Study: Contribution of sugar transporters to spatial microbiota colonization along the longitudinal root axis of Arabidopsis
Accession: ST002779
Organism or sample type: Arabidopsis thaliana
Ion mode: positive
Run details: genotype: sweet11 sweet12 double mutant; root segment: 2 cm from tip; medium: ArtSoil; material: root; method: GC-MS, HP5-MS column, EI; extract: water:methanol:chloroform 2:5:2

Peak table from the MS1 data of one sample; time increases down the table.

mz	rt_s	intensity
156.0	1435	3.2e3
164.1	1435	3.2e3
118.0	1435	3.1e3
395.3	1435	3.0e3
368.3	1435	2.9e3
181.0	1435	2.9e3
233.1	1435	2.8e3
196.1	1435	2.7e3
141.0	1435	2.6e3
178.0	1435	2.3e3
367.3	1435	2.3e3
284.1	1435	2.0e3
190.1	1435	1.9e3
70.1	1435	1.7e3
153.1	1435	1.7e3
104.0	1435	1.7e3
60.9	1435	1.7e3
126.0	1435	1.6e3
167.0	1435	1.5e3
339.2	1435	1.5e3
166.0	1435	1.5e3
84.0	1435	1.4e3
471.4	1436	9.1e3
122.1	1436	4.7e3
115.0	1436	3.9e3
287.2	1436	3.5e3
139.1	1436	3.1e3
205.1	1436	3.1e3
241.1	1436	3.0e3
234.2	1436	2.9e3
288.2	1436	2.8e3
128.1	1436	2.3e3
116.0	1436	2.2e3
142.0	1436	1.9e3
168.0	1436	1.6e3
89.0	1436	2.7e3
82.0	1436	2.7e3
113.1	1436	2.1e3
250.9	1436	1.9e3
176.0	1436	2.1e3
295.1	1462	2.8e3
223.0	1462	1.7e3
503.1	1462	1.5e3
355.1	1462	7.0e3
429.1	1463	5.3e3
222.0	1463	2.6e3
431.0	1463	1.7e3
369.1	1463	1.7e3
221.0	1463	8.3e3
357.0	1463	2.0e3
356.0	1464	2.8e3
88.9	1464	1.4e3
88.9	1472	1.4e3
403.0	1479	1.3e3
355.1	1480	1.0e4
504.1	1480	1.6e3
295.1	1480	4.3e3
431.1	1480	2.7e3
400.9	1480	1.4e3
429.1	1480	6.6e3
369.1	1480	1.9e3
415.0	1480	1.7e3
503.1	1481	2.5e3
156.0	1481	2.0e3
158.0	1482	1.3e3
156.2	1484	1.4e3
204.0	1486	1.8e3
82.0	1491	1.4e3
67.0	1492	1.3e3
236.0	1497	2.2e3
96.9	1497	3.2e3
238.0	1497	1.3e3
219.0	1497	2.3e3
165.9	1498	1.3e3
111.0	1499	1.4e3
86.9	1527	1.3e3
96.9	1533	2.3e3
87.0	1535	1.5e3
157.9	1537	1.4e3
431.1	1550	1.7e3
221.1	1550	7.7e3
401.0	1550	1.4e3
355.1	1550	7.2e3
156.0	1550	2.0e3
295.0	1550	3.0e3
429.1	1551	4.4e3
430.1	1551	2.3e3
503.1	1551	1.8e3
369.1	1551	1.4e3
96.9	1552	2.4e3
158.0	1553	1.3e3
316.3	1556	4.8e3
316.2	1556	4.7e3
175.1	1557	2.4e3
96.9	1558	2.2e3
81.1	1569	1.4e3
96.9	1576	2.8e3
86.9	1597	1.4e3
183.1	1601	1.6e3
96.9	1605	2.2e3
